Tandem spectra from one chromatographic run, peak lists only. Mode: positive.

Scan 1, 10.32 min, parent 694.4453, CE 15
m/z (Th)  Abund %
217.8358  14
226.9483  12
251.9875  12
280.3020  13
284.8241  13
303.8497  12
311.2496  11
311.2948  100
343.1379  16
365.1731  12
392.2809  8
505.3332  11
519.2929  16
622.4309  10
653.3774  24
694.4400  15

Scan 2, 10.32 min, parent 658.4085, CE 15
m/z (Th)  Abund %
123.9461  38
184.8899  31
185.8897  34
202.8602  29
254.1374  23
320.8640  68
332.2862  52
370.7891  26
396.7930  23
415.8275  38
416.1649  25
456.8307  29
503.3429  22
524.8326  23
563.9247  25
594.4515  37
625.0872  40
644.3029  28
658.4004  100

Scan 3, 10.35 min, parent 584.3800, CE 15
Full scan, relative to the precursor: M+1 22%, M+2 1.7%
m/z (Th)  Abund %
107.9688  6
134.1680  7
166.0861  10
185.8920  10
215.2276  11
232.8127  6
242.9313  11
269.9195  16
313.1558  9
316.2342  8
335.1329  15
338.1331  6
356.8254  6
383.1816  6
402.9080  7
420.1074  6
429.6776  9
441.1881  6
460.8607  8
493.7219  6
493.9294  6
503.0523  12
520.6932  7
521.3017  8
533.3164  7
540.6265  8
547.7880  9
584.3804  100

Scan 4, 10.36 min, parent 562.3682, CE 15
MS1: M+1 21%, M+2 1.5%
m/z (Th)  Abund %
127.8943  5
156.0164  7
156.9405  6
163.1411  5
184.8862  5
224.0262  9
234.1200  6
244.9743  8
296.9104  5
300.1700  5
313.8059  4
325.0080  6
377.2173  8
380.9792  9
399.6705  8
433.2909  7
438.0915  12
438.5184  5
448.9295  6
471.4023  5
477.5630  5
500.2219  6
525.2858  8
532.4370  15
536.1320  9
537.8247  10
553.8983  7
562.3679  100

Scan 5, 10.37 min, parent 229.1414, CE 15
m/z (Th)  Abund %
114.0927  87
114.9793  39
130.0639  55
132.0801  71
147.1034  79
149.0879  100
151.0884  47
154.0452  55
164.1497  42
186.1037  53
188.0814  50
190.1187  58
198.0646  53

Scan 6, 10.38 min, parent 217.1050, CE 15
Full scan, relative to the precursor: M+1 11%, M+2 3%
m/z (Th)  Abund %
120.0811  48
132.0441  43
132.9407  42
134.0997  49
148.1149  40
160.0890  48
162.0632  47
172.1060  40
175.1226  78
177.1130  42
189.0496  71
189.0865  86
191.1162  63
217.1044  100

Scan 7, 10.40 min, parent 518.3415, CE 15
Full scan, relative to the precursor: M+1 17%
m/z (Th)  Abund %
107.0464  6
125.1604  6
135.8451  6
150.8177  11
158.0310  7
167.9616  7
215.8776  7
257.0082  7
258.8228  6
272.1780  6
274.2063  6
354.9750  6
381.1788  7
391.2743  9
391.8093  6
394.9109  7
414.6698  9
416.8539  6
417.2776  6
420.3569  8
424.4842  9
425.1266  6
436.2379  7
457.5054  9
460.1729  9
462.4683  6
484.9572  6
518.3436  100

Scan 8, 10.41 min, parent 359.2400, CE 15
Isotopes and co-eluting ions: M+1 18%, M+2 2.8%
m/z (Th)  Abund %
217.8125  5
220.8599  4
222.9089  5
227.0272  4
257.1702  5
269.8778  7
276.2293  4
282.7276  3
285.1047  5
292.2117  6
297.8030  5
303.2545  4
328.7820  4
337.0947  8
355.9507  5
359.2402  100

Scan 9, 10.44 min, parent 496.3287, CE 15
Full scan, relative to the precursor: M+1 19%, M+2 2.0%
m/z (Th)  Abund %
130.1230  21
158.9659  100
185.1317  15
185.8899  45
225.0375  47
226.9527  31
277.0360  35
360.1051  19
361.0337  36
361.1889  16
371.3076  25
385.8436  27
496.3278  87

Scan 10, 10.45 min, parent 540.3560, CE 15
m/z (Th)  Abund %
268.8477  42
269.1126  58
330.9564  47
359.9647  42
406.7965  39
417.2166  42
472.0073  78
472.0726  100
505.2681  72
525.3770  44
529.4442  72

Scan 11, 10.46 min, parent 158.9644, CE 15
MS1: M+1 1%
m/z (Th)  Abund %
117.0558  95
120.0783  71
122.0838  47
130.0687  100
142.0628  60

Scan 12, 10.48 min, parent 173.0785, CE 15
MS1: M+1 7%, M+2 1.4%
m/z (Th)  Abund %
106.0663  77
108.9296  44
112.0200  49
114.9924  37
120.0810  47
129.8712  67
129.9174  37
130.0636  100
133.0915  51
136.0988  42
136.9398  35
144.0803  63
146.9427  42
148.0764  51
148.9803  53
155.0798  74
157.0853  60
157.0913  58
164.9954  91

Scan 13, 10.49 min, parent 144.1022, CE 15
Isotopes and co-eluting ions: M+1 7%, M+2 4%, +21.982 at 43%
m/z (Th)  Abund %
109.3036  59
114.0930  88
118.1056  100
129.1791  75
141.2455  47
144.1042  94

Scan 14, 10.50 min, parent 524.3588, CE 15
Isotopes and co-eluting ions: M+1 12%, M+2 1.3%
m/z (Th)  Abund %
159.0665  5
184.8897  3
234.9621  3
245.7425  6
260.1937  3
319.9757  3
326.0642  5
348.3269  6
361.9727  10
371.2654  4
385.8936  6
388.9225  4
415.3018  5
421.1345  8
423.4445  3
437.0539  3
450.0435  3
471.8534  7
502.4919  14
505.1925  7
510.7660  5
516.4634  5
524.3614  100

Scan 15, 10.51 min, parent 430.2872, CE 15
m/z (Th)  Abund %
161.8900  44
184.8865  100
213.1342  52
228.0258  73
253.0763  35
355.2835  33
362.8804  40
410.6560  56

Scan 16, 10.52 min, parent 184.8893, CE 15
m/z (Th)  Abund %
142.0649  59
145.0768  100
153.0547  56
166.1429  69
171.0779  69

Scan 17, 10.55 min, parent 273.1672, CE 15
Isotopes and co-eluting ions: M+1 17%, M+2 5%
m/z (Th)  Abund %
115.0544  39
125.9825  63
130.0663  67
134.9259  30
146.0706  28
153.8344  26
171.0933  65
172.0491  30
231.1719  35
236.0305  30
240.7886  33
252.0148  39
271.2542  39
273.1686  100

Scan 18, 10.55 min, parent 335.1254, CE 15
m/z (Th)  Abund %
147.1149  52
155.0811  74
214.9271  56
232.1079  96
279.0294  89
305.2114  100
317.2325  74
335.1223  52

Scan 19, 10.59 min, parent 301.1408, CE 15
m/z (Th)  Abund %
135.1188  58
147.1162  60
165.0071  38
192.0787  68
204.1624  35
209.1357  55
232.1332  50
255.1629  35
258.1304  55
259.1405  100

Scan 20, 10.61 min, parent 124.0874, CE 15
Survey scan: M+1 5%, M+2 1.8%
m/z (Th)  Abund %
115.9002  23
124.0874  100

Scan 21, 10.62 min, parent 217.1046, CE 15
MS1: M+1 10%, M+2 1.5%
m/z (Th)  Abund %
107.0629  81
143.0703  41
143.0751  80
147.1185  41
149.0713  62
149.1087  89
150.0370  41
158.0978  100
161.1056  41
217.1011  22
217.1062  97

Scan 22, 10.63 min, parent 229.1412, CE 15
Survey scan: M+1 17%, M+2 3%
m/z (Th)  Abund %
115.0551  28
132.0774  64
147.0799  44
151.0376  62
160.1158  26
161.1099  32
172.1095  100
195.1028  25
202.1179  21
212.0679  39
212.2376  56
214.1162  21
215.1697  21
229.1414  78

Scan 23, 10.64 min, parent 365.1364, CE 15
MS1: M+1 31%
m/z (Th)  Abund %
154.9674  33
168.0861  83
172.1127  33
208.2621  100
231.0624  41
311.1669  35
319.1433  41

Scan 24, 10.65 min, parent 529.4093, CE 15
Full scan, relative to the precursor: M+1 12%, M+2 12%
m/z (Th)  Abund %
110.0695  57
183.1788  43
184.1712  47
233.0199  64
283.2668  38
299.9428  45
351.0740  69
352.0203  60
375.8466  81
421.2328  45
445.7688  36
480.5388  83
488.7567  57
529.4016  100

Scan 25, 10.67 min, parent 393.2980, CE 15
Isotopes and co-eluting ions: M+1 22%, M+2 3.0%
m/z (Th)  Abund %
100.1060  19
169.8076  16
180.7936  19
180.9836  21
198.9977  22
201.8755  20
207.2011  18
208.2218  24
226.7868  16
268.8331  23
275.2798  19
293.8168  22
310.0628  16
326.1613  24
331.2789  19
334.8286  26
334.9100  17
335.2111  33
340.7617  18
346.9185  25
349.2724  20
354.3080  30
354.7894  18
366.6744  23
368.1668  16
391.0487  17
391.6683  20
393.2961  100

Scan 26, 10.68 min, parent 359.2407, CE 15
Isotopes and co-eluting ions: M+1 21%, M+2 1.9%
m/z (Th)  Abund %
119.1245  5
134.9987  3
153.8227  4
159.1052  3
190.1418  5
196.1703  5
200.9927  10
220.0748  3
231.0790  9
259.1369  3
299.1127  4
303.1729  4
306.2225  3
313.1943  3
328.3819  3
328.4059  4
336.8211  2
342.3387  3
343.3179  3
344.7323  4
359.2413  100

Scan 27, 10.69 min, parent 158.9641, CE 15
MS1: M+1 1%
m/z (Th)  Abund %
135.0898  49
143.0725  100
146.0870  75
147.0697  29
147.0765  25
148.0827  36

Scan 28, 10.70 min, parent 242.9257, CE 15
m/z (Th)  Abund %
107.0602  35
118.0654  36
132.0781  37
136.0835  46
145.0769  49
147.0713  57
148.0988  52
149.1202  33
173.1058  39
185.9789  65
189.1127  100
240.9702  100

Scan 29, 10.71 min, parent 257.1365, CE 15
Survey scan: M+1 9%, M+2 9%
m/z (Th)  Abund %
119.0739  100
171.1053  97
173.1080  46
182.0683  69
199.1270  71
200.0688  40
202.1566  74
214.1097  74
215.8177  68
240.2663  74

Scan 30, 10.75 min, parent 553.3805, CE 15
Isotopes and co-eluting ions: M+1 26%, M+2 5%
m/z (Th)  Abund %
166.0832  4
172.0736  6
192.1619  3
218.9143  5
226.9580  5
245.1408  6
419.8618  3
479.3659  5
481.1459  5
491.4662  6
494.2126  4
529.8273  5
553.3781  100

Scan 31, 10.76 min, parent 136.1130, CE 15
m/z (Th)  Abund %
121.0887  66
136.1117  100

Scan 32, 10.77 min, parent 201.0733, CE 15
m/z (Th)  Abund %
144.0574  99
145.0787  54
160.8190  100
161.0957  71
162.1021  81
167.0680  68
184.0883  68
185.1155  54

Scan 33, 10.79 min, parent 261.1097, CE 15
m/z (Th)  Abund %
107.0862  91
133.0264  56
134.0749  59
147.0952  65
182.2102  56
185.1095  47
218.1035  100
231.1123  59
245.1591  44

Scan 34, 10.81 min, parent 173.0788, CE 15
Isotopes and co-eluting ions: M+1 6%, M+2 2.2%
m/z (Th)  Abund %
101.9919  85
107.8802  85
109.0150  57
111.1009  64
117.0577  100
123.1313  43
128.0500  66
129.0987  60
129.9649  43
130.0639  98
131.0699  49
132.0825  42
132.9555  47
143.0728  60
144.0211  64
144.0786  98
144.0833  94
146.0532  64
153.1059  49
156.1002  40
157.0647  64
157.0894  55
158.0662  51
159.8752  49
162.0575  81
162.0909  59
163.1500  51
168.1597  43

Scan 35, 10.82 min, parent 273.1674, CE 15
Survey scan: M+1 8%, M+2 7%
m/z (Th)  Abund %
121.0766  20
134.0992  8
145.1053  21
147.1078  14
176.1045  8
181.0787  11
191.1317  16
226.0666  10
247.2052  11
259.1550  11
273.1687  100

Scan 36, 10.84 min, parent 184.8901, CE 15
m/z (Th)  Abund %
115.0550  45
130.0677  57
145.0743  100
154.0650  39
156.0768  41
160.1137  31
167.0591  47
170.0993  29
171.0888  59
172.1008  59
172.1143  39

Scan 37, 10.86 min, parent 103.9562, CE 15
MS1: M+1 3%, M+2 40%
m/z (Th)  Abund %
101.1987  100

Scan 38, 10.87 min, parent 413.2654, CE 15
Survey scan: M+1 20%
m/z (Th)  Abund %
156.0675  45
184.8907  57
190.0191  50
217.9009  61
220.1140  59
227.0963  64
240.9080  57
259.1229  39
281.1145  100
301.2951  100
302.1463  57
328.1541  34
336.0170  52
337.1121  45
342.9475  82
343.2068  59
351.3420  32
353.3393  34
398.0190  34
402.8743  32
403.9785  32
411.0916  36

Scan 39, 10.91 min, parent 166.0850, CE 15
m/z (Th)  Abund %
110.0832  59
111.0922  50
124.0865  100
125.0847  66
128.0632  100
133.0746  69
143.0874  60
153.0695  40

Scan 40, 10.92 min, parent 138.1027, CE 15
m/z (Th)  Abund %
137.0233  100

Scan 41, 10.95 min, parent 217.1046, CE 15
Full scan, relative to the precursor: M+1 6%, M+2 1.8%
m/z (Th)  Abund %
104.0319  77
106.0658  50
115.0527  73
120.0801  38
133.0744  48
136.1242  52
143.0762  38
146.0851  45
149.0567  38
149.0830  100
174.2241  38
175.0990  98
188.1204  50
191.0837  52
205.0923  48
217.1070  67

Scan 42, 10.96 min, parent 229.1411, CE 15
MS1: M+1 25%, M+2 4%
m/z (Th)  Abund %
105.0536  50
110.0718  41
121.0769  38
144.0811  62
146.0600  49
148.0615  58
148.0892  100
156.0722  77
172.9605  59
189.1077  50
189.1148  53
216.1031  49
224.9564  44

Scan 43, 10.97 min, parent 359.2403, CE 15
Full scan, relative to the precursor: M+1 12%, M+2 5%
m/z (Th)  Abund %
152.8735  4
185.1129  3
224.0302  4
233.2532  4
260.2959  3
267.7593  14
269.3023  4
295.7617  3
301.1819  6
308.2565  3
335.3809  3
345.9535  7
359.2393  100

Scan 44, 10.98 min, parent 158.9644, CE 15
m/z (Th)  Abund %
116.0483  30
117.0572  19
119.0660  51
140.0497  23
143.0735  53
145.0786  56
147.0813  19
157.0898  100

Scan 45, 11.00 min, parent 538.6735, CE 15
m/z (Th)  Abund %
103.0095  52
130.8497  49
139.1753  52
198.1073  58
204.9608  49
272.8641  56
324.0264  45
326.9748  46
335.2482  87
362.6746  56
370.4438  83
371.8548  69
386.3352  63
401.7819  54
413.8111  79
433.2673  51
447.4148  56
449.8609  61
452.1733  100
455.8584  54
456.0930  68
475.5376  52
495.8105  66
496.3714  48
504.1034  72
513.4078  68
526.7430  48
538.6789  49

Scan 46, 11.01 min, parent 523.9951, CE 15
m/z (Th)  Abund %
136.8335  24
139.1240  21
186.0051  18
186.0145  17
211.0592  18
218.8358  22
290.1934  42
301.1628  22
345.7495  29
349.2289  25
369.2556  22
369.3058  30
377.0913  21
385.7773  23
388.8530  23
394.4628  27
426.8321  28
436.2132  23
439.3836  29
440.7421  17
469.1202  18
470.7194  28
471.7443  49
489.0589  47
500.3769  26
519.8523  17
521.7268  27
523.9902  100

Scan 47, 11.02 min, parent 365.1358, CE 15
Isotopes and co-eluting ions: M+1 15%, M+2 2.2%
m/z (Th)  Abund %
133.0787  66
181.0846  28
227.9826  34
260.7350  66
293.1712  42
325.9575  53
338.3890  27
365.1329  100

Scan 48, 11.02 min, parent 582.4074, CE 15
m/z (Th)  Abund %
109.1370  31
122.8480  100
167.0120  33
184.8868  30
184.8919  48
195.9958  42
221.0730  33
226.9512  49
243.9374  42
244.8463  53
247.1155  56
301.0483  69
322.3160  47
332.3280  98
342.0831  56
365.0010  31
381.0263  36
445.2179  76
447.2946  51
457.7728  42
475.0179  69
487.1890  82
515.3970  36
518.4007  56
562.4040  42

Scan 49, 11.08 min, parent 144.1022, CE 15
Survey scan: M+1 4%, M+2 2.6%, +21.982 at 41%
m/z (Th)  Abund %
114.8437  28
118.0651  34
131.0638  100
131.0726  27
136.0529  66
144.1003  90

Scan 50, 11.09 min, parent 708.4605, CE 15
m/z (Th)  Abund %
158.9669  12
165.8606  12
178.8845  10
191.0047  12
243.9413  15
324.3867  22
327.0486  27
333.1947  13
357.0084  16
368.8735  14
403.7174  16
464.6795  11
472.1655  16
491.8658  10
492.9691  13
496.2670  12
504.7528  11
510.8424  10
519.2667  22
544.0532  22
585.2891  11
587.4047  12
603.6955  22
625.4377  20
641.2711  14
675.4592  17
690.6472  18
708.4499  100

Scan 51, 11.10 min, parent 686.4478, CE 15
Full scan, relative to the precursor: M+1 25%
m/z (Th)  Abund %
158.9632  8
223.0825  3
238.8806  5
271.1201  4
326.9804  6
341.0175  4
354.0077  6
357.0615  4
375.0877  4
429.8035  5
474.2276  7
485.4286  4
501.3337  4
507.3438  4
516.1197  4
547.0768  4
551.2564  4
559.4605  4
569.2941  4
581.5141  5
597.0595  5
597.9619  3
645.9396  6
652.3657  6
665.2445  6
675.5315  4
676.0388  7
686.4474  100

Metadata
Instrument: Waters SYNAPT G2-S
